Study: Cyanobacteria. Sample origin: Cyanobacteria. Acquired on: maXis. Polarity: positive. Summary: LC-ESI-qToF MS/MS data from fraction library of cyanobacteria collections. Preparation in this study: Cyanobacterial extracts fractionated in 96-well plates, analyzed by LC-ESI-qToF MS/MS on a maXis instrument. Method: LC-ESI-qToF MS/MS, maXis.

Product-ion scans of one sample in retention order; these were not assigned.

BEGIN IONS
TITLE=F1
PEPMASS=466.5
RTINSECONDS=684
120.1 9
159.0 8
162.0 9
183.1 10
222.2 7
226.9 14
243.9 7
255.3 6
266.0 7
292.3 7
296.3 8
307.2 10
340.7 8
362.9 8
381.3 8
386.5 10
460.0 8
463.3 12
464.4 13
464.5 11
466.3 9
466.5 100
END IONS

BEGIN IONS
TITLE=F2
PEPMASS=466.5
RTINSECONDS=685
58.0 6
66.1 5
182.2 5
214.3 5
225.1 6
227.0 7
236.2 5
239.2 6
242.3 8
243.3 5
245.1 5
245.6 7
256.3 6
289.9 6
425.0 7
429.1 5
463.4 6
463.8 5
464.3 6
466.3 14
466.5 100
466.8 8
END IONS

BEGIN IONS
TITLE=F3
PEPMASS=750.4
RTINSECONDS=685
159.0 11
215.1 7
217.1 6
227.0 9
227.2 6
228.0 6
318.9 6
320.9 8
362.9 6
408.3 6
412.8 6
584.9 6
694.3 8
695.4 6
709.4 100
710.4 39
711.4 56
712.4 19
712.4 6
746.8 23
747.8 36
750.5 7
END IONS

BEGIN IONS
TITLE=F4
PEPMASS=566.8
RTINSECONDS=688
159.0 50
160.0 8
227.0 100
228.0 19
294.9 37
362.8 8
362.9 72
430.9 73
431.9 11
432.9 9
464.5 11
498.9 11
521.6 10
524.4 8
525.4 25
526.4 12
527.4 12
532.4 8
533.4 9
563.4 13
564.6 15
566.6 9
END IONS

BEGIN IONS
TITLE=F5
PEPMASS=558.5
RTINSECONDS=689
159.0 7
196.2 6
217.1 11
227.0 11
284.8 5
290.3 5
299.6 5
308.3 6
352.9 8
388.9 5
462.9 6
499.0 6
501.7 6
516.5 10
555.3 10
555.4 6
555.8 10
556.3 6
556.5 10
558.4 10
558.6 100
558.6 10
END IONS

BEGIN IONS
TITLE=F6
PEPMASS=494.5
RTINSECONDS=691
103.4 4
144.1 4
144.9 3
159.0 6
227.0 15
234.9 4
242.2 5
270.3 3
272.3 3
284.3 3
298.3 3
362.9 6
381.3 3
459.1 4
468.9 3
476.8 3
491.3 3
491.5 3
492.3 4
492.5 3
494.4 4
494.6 100
END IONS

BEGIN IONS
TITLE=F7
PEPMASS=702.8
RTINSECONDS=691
100.9 6
126.4 8
159.0 41
160.0 6
177.0 7
227.0 97
230.9 6
231.1 8
289.1 11
293.1 6
353.1 6
362.9 44
425.4 6
430.9 100
431.0 6
431.9 10
498.9 16
566.9 24
671.9 6
699.0 24
699.5 9
700.5 9
END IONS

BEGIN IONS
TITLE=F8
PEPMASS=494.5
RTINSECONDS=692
178.3 3
227.0 18
242.2 4
243.3 3
270.2 2
270.3 3
271.3 3
272.3 2
283.0 3
294.9 3
354.9 2
362.9 9
373.9 3
430.9 3
447.2 3
463.8 3
478.5 2
492.3 2
492.5 3
492.6 3
494.5 3
494.6 100
END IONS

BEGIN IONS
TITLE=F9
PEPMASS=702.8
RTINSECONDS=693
159.0 37
226.4 8
227.0 100
264.9 8
291.2 9
362.9 36
430.9 83
431.0 8
431.9 12
432.0 9
498.9 32
507.2 11
522.6 8
545.7 10
566.9 11
634.9 16
670.0 9
698.5 9
699.0 16
699.5 46
700.5 12
700.8 9
END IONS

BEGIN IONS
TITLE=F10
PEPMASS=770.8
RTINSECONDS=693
132.3 8
135.0 6
147.1 9
159.0 23
227.0 100
242.9 7
252.9 6
362.9 25
363.9 7
417.0 6
430.9 25
448.3 7
473.1 7
498.9 37
499.9 6
519.9 6
566.9 33
634.9 20
702.9 6
768.6 6
770.7 7
770.9 11
END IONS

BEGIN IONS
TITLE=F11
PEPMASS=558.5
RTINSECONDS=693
55.8 10
172.1 8
216.9 8
227.0 8
284.8 7
285.6 8
314.9 7
335.3 7
352.9 11
357.2 13
362.0 7
376.2 9
420.9 14
487.8 7
516.5 10
555.4 8
555.4 12
555.9 7
556.5 7
558.2 9
558.4 7
558.6 100
END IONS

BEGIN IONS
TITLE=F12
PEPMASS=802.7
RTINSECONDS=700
73.4 9
76.3 11
139.1 9
146.1 15
146.2 11
159.0 26
227.0 100
228.0 9
287.0 8
363.9 11
422.9 9
430.9 19
467.8 9
498.9 17
530.8 9
566.9 13
567.9 8
568.9 9
634.9 12
641.1 13
692.4 9
802.6 12
END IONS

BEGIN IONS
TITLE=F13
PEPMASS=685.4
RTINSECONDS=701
685.3 1
685.4 100
END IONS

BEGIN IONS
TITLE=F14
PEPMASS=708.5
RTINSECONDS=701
227.0 8
301.2 11
362.9 9
371.2 9
439.2 22
440.2 17
495.3 100
495.3 12
496.3 31
497.3 7
551.2 7
551.3 47
552.3 18
553.3 9
607.4 18
608.4 7
609.4 8
663.4 65
663.7 7
664.5 46
665.5 16
708.5 81
END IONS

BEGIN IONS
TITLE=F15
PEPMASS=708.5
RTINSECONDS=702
77.1 4
227.0 13
287.7 3
383.1 12
384.1 6
430.9 6
439.2 28
440.2 9
495.3 80
496.3 31
551.3 57
552.3 15
553.3 5
607.4 19
608.4 9
663.5 79
664.5 30
665.5 10
702.9 4
705.8 4
706.4 4
708.5 100
END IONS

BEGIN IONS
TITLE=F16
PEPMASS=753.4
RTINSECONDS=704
159.0 6
227.0 12
335.1 3
362.9 4
419.2 3
478.1 3
515.9 4
685.4 100
686.4 58
687.4 12
688.9 3
693.4 7
703.4 4
709.4 59
710.4 31
711.4 36
712.4 25
713.4 6
726.4 5
750.6 3
751.5 5
753.4 11
END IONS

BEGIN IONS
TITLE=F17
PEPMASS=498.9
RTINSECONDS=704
51.4 6
119.6 7
143.8 7
159.0 10
178.1 8
186.0 7
204.6 7
208.0 8
210.2 6
217.9 6
226.9 8
227.0 100
229.0 7
362.9 24
386.2 6
466.2 7
495.6 10
495.8 11
496.3 7
496.4 6
496.6 7
496.8 12
END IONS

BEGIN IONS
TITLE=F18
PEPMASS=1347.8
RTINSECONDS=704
191.1 3
226.9 7
301.1 3
430.9 4
566.9 10
634.9 3
685.4 100
686.4 48
687.4 14
705.5 3
726.5 3
727.5 3
799.0 3
1023.8 4
1039.7 3
1153.3 3
1178.9 3
1347.9 8
END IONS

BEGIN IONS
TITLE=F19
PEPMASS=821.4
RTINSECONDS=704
75.1 7
136.1 8
157.1 8
159.0 12
161.1 10
162.1 8
162.1 12
227.0 21
294.9 7
362.9 8
430.9 8
466.6 7
489.3 9
505.5 8
685.4 100
685.5 15
686.4 42
687.4 23
688.4 11
702.7 7
779.0 9
821.6 12
END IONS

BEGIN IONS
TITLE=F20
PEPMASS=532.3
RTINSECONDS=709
158.7 25
159.0 35
164.6 26
226.9 26
227.0 100
280.0 25
284.3 25
288.0 26
332.1 30
362.9 38
365.1 30
396.9 26
399.2 30
465.2 23
489.5 26
494.4 24
495.9 33
529.3 26
530.4 35
530.5 38
532.4 80
532.6 42
END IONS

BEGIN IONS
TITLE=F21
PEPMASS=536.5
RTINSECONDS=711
129.0 6
216.6 4
226.9 8
265.3 5
269.0 5
280.3 6
282.3 5
284.2 4
284.3 9
300.3 4
333.0 5
362.9 5
385.2 4
401.0 4
462.6 5
527.8 5
532.5 5
533.3 4
533.8 4
534.6 10
536.5 4
536.6 100
END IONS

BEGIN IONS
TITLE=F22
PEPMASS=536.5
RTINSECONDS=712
114.1 8
256.3 8
266.3 5
270.3 6
282.3 5
282.3 6
284.3 11
285.3 9
329.9 5
336.8 5
371.2 11
399.2 5
453.8 11
478.7 5
516.5 6
521.5 5
521.8 5
533.4 7
534.5 8
534.6 5
536.4 9
536.6 100
END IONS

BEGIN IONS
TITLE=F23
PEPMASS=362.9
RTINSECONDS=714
72.0 7
91.0 6
121.6 6
124.1 5
151.8 6
157.0 5
158.6 5
159.0 65
194.1 6
227.0 100
228.0 5
249.2 6
294.1 5
305.3 6
360.4 6
361.2 10
361.2 13
361.3 6
362.7 7
362.7 8
363.2 5
363.3 9
END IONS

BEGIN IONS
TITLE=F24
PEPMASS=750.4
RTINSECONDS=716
159.0 12
173.2 7
227.0 16
265.0 8
309.2 7
429.3 8
430.9 21
445.3 7
447.9 7
520.6 7
596.7 7
640.4 7
665.0 7
687.4 11
709.4 100
710.4 43
711.4 52
712.4 33
746.6 7
746.8 35
747.8 12
750.5 9
END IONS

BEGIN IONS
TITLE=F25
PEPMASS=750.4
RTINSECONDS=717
148.0 7
159.0 15
226.9 16
240.9 6
242.9 7
288.9 9
304.9 8
350.9 7
431.0 7
520.6 7
685.4 21
686.4 7
709.4 100
710.4 61
711.4 40
712.4 21
713.4 11
746.8 15
746.9 12
747.6 8
747.8 14
750.5 7
END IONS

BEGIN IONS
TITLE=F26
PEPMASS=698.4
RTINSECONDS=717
84.5 10
159.0 12
163.1 9
227.0 100
259.9 8
286.2 8
311.3 9
325.2 10
353.9 9
362.9 14
422.9 8
430.9 58
498.9 13
530.9 8
566.9 45
598.9 8
634.9 10
663.5 9
696.0 8
696.6 8
698.5 41
698.7 10
END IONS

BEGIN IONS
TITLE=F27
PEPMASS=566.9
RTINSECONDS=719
91.0 6
159.0 28
163.0 4
227.0 92
228.0 11
255.2 4
282.3 7
284.3 6
294.9 20
298.9 5
315.3 4
352.8 5
362.9 100
363.9 10
364.9 6
430.9 32
431.9 6
479.5 5
498.9 7
563.9 5
564.6 10
566.6 8
END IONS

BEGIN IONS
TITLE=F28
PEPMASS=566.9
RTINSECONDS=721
57.0 5
159.0 29
227.0 75
229.3 5
257.1 4
284.3 6
285.3 5
294.9 33
298.9 6
362.9 100
363.9 9
429.1 5
430.9 79
431.9 9
466.5 7
498.9 6
520.6 5
522.6 7
525.5 6
533.3 5
564.6 15
566.6 15
END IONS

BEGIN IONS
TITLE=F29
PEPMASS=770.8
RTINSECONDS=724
48.1 9
93.7 6
142.9 7
159.0 25
171.6 7
227.0 100
231.0 6
362.9 11
374.8 7
430.9 7
430.9 30
457.0 6
461.4 6
498.9 33
499.9 7
502.4 7
521.1 7
566.9 28
634.9 18
659.4 7
702.9 15
766.7 7
END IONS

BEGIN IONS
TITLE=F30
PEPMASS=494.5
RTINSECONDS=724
105.4 4
119.8 4
122.6 4
159.0 8
216.3 5
227.0 22
242.3 4
242.3 6
258.3 4
263.9 4
269.8 4
333.1 5
338.9 5
357.1 4
362.9 10
393.0 5
491.3 4
492.5 12
494.2 6
494.6 100
494.7 4
494.8 4
END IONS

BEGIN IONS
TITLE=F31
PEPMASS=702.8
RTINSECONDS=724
159.0 32
173.1 8
227.0 100
293.0 6
294.9 7
305.1 7
338.6 7
345.1 7
362.9 46
430.9 63
431.9 8
490.8 6
498.9 24
566.9 24
614.6 7
639.4 6
663.5 8
698.7 6
699.5 9
700.6 7
702.7 7
702.9 9
END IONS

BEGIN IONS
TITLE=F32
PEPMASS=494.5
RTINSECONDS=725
123.9 4
130.0 5
158.0 4
159.0 13
188.1 4
227.0 27
231.9 3
243.3 4
270.2 4
270.3 3
280.1 3
295.0 5
362.9 8
363.0 4
374.9 4
395.1 3
469.4 4
478.5 3
479.7 3
492.5 5
493.0 4
494.6 100
END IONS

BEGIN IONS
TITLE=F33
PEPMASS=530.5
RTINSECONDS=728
140.7 9
147.0 9
159.0 40
216.9 8
227.0 83
268.3 10
279.2 10
362.9 25
378.9 9
379.5 12
420.9 9
430.9 9
442.3 11
462.3 9
465.2 10
495.4 10
496.3 10
498.9 10
500.8 9
527.4 12
528.5 24
530.5 100
END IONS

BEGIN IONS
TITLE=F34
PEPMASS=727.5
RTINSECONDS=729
227.0 3
430.9 3
524.8 4
592.8 4
685.4 100
686.4 53
687.4 14
688.4 5
690.1 4
727.5 7
727.8 3
END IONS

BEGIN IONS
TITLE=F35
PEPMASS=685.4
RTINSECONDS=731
227.0 5
280.0 2
352.8 1
362.9 4
363.7 1
378.2 1
379.0 2
430.9 2
550.8 1
566.9 2
572.6 1
615.0 1
645.5 1
645.9 1
655.5 1
664.4 2
665.4 1
683.4 2
685.1 1
685.4 100
685.6 2
685.7 1
END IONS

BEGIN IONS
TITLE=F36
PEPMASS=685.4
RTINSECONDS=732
159.0 2
179.1 2
179.1 1
227.0 2
305.2 1
331.2 1
362.9 1
379.9 1
430.9 3
458.9 1
469.6 1
488.9 1
551.8 1
601.7 1
630.7 1
634.9 2
643.0 1
664.5 1
670.1 2
683.6 1
685.2 2
685.4 100
END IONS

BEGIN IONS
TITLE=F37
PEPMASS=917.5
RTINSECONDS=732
157.0 24
159.0 38
215.2 26
227.0 100
258.2 26
362.9 41
430.9 32
446.9 28
498.9 26
520.2 23
551.3 80
552.3 57
566.9 35
639.3 38
640.3 23
770.9 31
783.2 24
790.0 24
830.5 44
899.5 27
906.8 27
917.6 67
END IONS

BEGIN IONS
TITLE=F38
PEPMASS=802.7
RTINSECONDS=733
91.0 10
103.5 9
159.0 25
227.0 100
293.2 9
318.7 9
326.0 9
351.1 9
362.9 22
363.9 17
388.8 9
429.0 9
430.6 10
430.9 39
498.9 19
530.9 9
566.9 13
602.2 10
634.9 13
694.6 10
734.6 10
802.6 13
END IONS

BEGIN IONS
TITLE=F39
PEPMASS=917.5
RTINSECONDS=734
57.1 24
227.0 100
261.2 21
284.7 25
294.9 23
362.9 26
399.2 20
420.9 37
530.2 21
551.3 69
552.3 52
553.3 30
606.2 20
607.3 22
613.5 25
639.3 28
640.3 24
855.9 22
914.8 24
917.6 81
917.7 22
917.7 23
END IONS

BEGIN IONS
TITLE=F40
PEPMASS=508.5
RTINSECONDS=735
131.7 2
201.2 2
227.0 4
256.3 9
257.3 5
280.3 1
284.3 6
285.3 4
286.8 1
312.3 2
313.3 1
326.2 2
354.4 2
428.0 2
464.5 2
469.0 2
504.5 2
505.5 2
506.5 3
508.4 1
508.5 100
508.8 2
END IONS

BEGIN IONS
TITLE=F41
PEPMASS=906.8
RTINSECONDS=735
74.4 8
78.4 7
110.0 11
167.6 8
227.0 100
244.2 7
294.9 9
362.9 42
365.0 7
426.2 8
430.9 24
431.0 9
498.9 22
566.9 13
589.2 8
634.9 17
635.0 8
700.9 7
702.9 29
730.7 8
770.8 31
838.8 16
END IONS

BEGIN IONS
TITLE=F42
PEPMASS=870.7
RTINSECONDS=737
135.4 12
159.0 9
167.8 9
226.7 10
227.0 100
309.1 11
329.3 16
362.9 14
363.0 11
388.2 10
430.9 40
498.9 12
500.9 8
502.9 9
515.9 9
529.0 10
566.9 33
568.9 9
731.0 9
770.9 13
867.6 10
867.7 13
END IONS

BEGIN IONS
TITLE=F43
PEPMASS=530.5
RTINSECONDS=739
90.6 2
94.2 2
159.0 4
201.0 2
226.6 2
227.0 14
228.0 2
230.0 2
243.9 2
313.0 2
326.1 2
329.1 2
330.3 2
362.9 2
430.9 2
462.3 2
466.6 2
528.6 3
530.4 2
530.5 100
530.7 2
530.8 2
END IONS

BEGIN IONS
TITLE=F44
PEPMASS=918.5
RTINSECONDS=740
146.1 17
217.1 16
227.0 51
229.0 17
261.1 15
303.1 20
362.9 37
466.5 26
532.9 18
537.3 22
547.2 14
551.3 48
552.3 100
560.4 19
566.9 16
583.9 21
584.9 15
599.4 16
830.6 17
857.7 17
899.6 14
918.6 27
END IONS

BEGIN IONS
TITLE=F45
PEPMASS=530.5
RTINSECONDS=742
142.1 3
147.0 2
154.1 2
159.0 6
159.2 3
227.0 9
228.0 3
259.9 3
261.0 2
282.3 2
329.1 2
344.5 2
429.3 2
430.9 2
493.2 2
498.9 2
520.5 2
528.6 7
530.5 4
530.5 100
530.6 4
530.7 2
END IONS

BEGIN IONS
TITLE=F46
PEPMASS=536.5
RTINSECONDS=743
159.0 18
213.2 9
216.9 9
226.9 10
230.9 9
266.0 11
284.3 24
285.3 9
354.9 10
362.9 10
471.8 11
473.3 10
487.8 9
495.3 9
498.9 9
533.3 18
533.5 14
534.3 12
534.6 10
534.9 11
536.5 15
536.6 100
END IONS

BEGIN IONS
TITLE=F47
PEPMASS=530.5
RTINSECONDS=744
159.0 7
190.9 2
227.0 8
231.9 2
254.1 3
282.3 2
294.9 3
312.3 2
363.9 3
430.9 3
455.7 2
465.2 2
467.0 2
483.3 2
489.4 2
500.5 3
527.3 2
528.3 3
528.6 8
530.3 3
530.4 2
530.5 100
END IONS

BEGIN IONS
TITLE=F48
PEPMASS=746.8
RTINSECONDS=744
107.0 7
160.0 6
185.1 6
201.0 5
221.2 6
227.0 13
242.9 8
243.9 10
311.3 7
362.9 7
387.3 6
430.9 13
478.3 5
498.9 7
667.1 7
705.4 5
709.4 100
710.4 56
711.4 6
711.5 7
711.7 7
746.8 44
END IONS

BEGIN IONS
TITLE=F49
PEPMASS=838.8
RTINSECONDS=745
86.1 6
159.0 31
174.9 6
218.9 6
227.0 100
243.9 7
294.9 9
362.9 10
401.3 6
430.9 26
498.9 11
499.9 8
505.2 6
566.9 37
566.9 7
634.9 27
702.9 44
703.9 13
770.8 16
771.6 7
838.6 11
838.8 8
END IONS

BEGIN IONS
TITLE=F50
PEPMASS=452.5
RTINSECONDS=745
74.8 4
183.0 4
200.2 5
227.9 4
228.2 16
256.3 15
257.3 5
286.7 6
316.2 5
333.3 4
352.8 5
362.9 4
385.2 4
389.7 4
393.2 5
413.3 4
444.7 4
449.3 6
452.2 5
452.3 4
452.5 100
452.6 5
END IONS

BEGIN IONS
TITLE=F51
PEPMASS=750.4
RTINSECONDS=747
227.0 7
654.3 3
693.4 5
694.3 5
695.3 4
709.4 100
710.4 55
711.4 72
712.4 27
713.4 6
746.8 3
END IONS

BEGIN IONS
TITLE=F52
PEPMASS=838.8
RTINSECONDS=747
76.5 5
123.3 5
146.1 6
154.5 5
159.0 13
187.8 6
227.0 100
227.9 7
294.9 19
355.0 6
362.9 23
398.3 5
430.9 13
498.9 7
557.9 5
566.9 25
567.9 8
568.9 6
634.9 9
702.9 29
702.9 6
703.9 8
END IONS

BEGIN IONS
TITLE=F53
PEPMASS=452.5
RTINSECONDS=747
102.1 8
130.1 7
159.0 7
161.0 9
187.0 6
200.2 15
202.9 6
203.1 5
207.1 7
226.9 7
228.2 16
229.2 6
277.9 6
279.7 11
347.2 6
347.6 9
386.3 7
407.2 7
431.3 6
450.6 7
452.3 7
452.5 100
END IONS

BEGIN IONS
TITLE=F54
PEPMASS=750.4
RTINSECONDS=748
693.4 3
709.4 100
710.4 49
711.4 50
712.4 25
713.4 6
746.8 4
END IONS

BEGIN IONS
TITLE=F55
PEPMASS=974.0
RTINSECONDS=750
76.3 7
159.0 10
163.2 7
226.9 46
294.9 29
362.9 33
430.9 33
465.4 8
466.5 100
467.5 24
468.5 10
498.9 15
522.6 17
540.9 7
566.9 14
634.9 19
702.9 37
731.4 11
770.8 12
838.8 23
839.8 8
973.7 9
END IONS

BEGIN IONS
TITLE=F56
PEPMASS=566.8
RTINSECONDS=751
154.0 5
159.0 32
212.1 5
226.9 100
227.9 7
254.9 5
277.1 6
282.3 5
294.9 30
295.9 6
359.1 6
362.9 63
363.9 9
364.9 9
429.0 5
430.9 52
432.9 5
466.5 7
498.9 9
522.5 5
566.6 13
566.8 9
END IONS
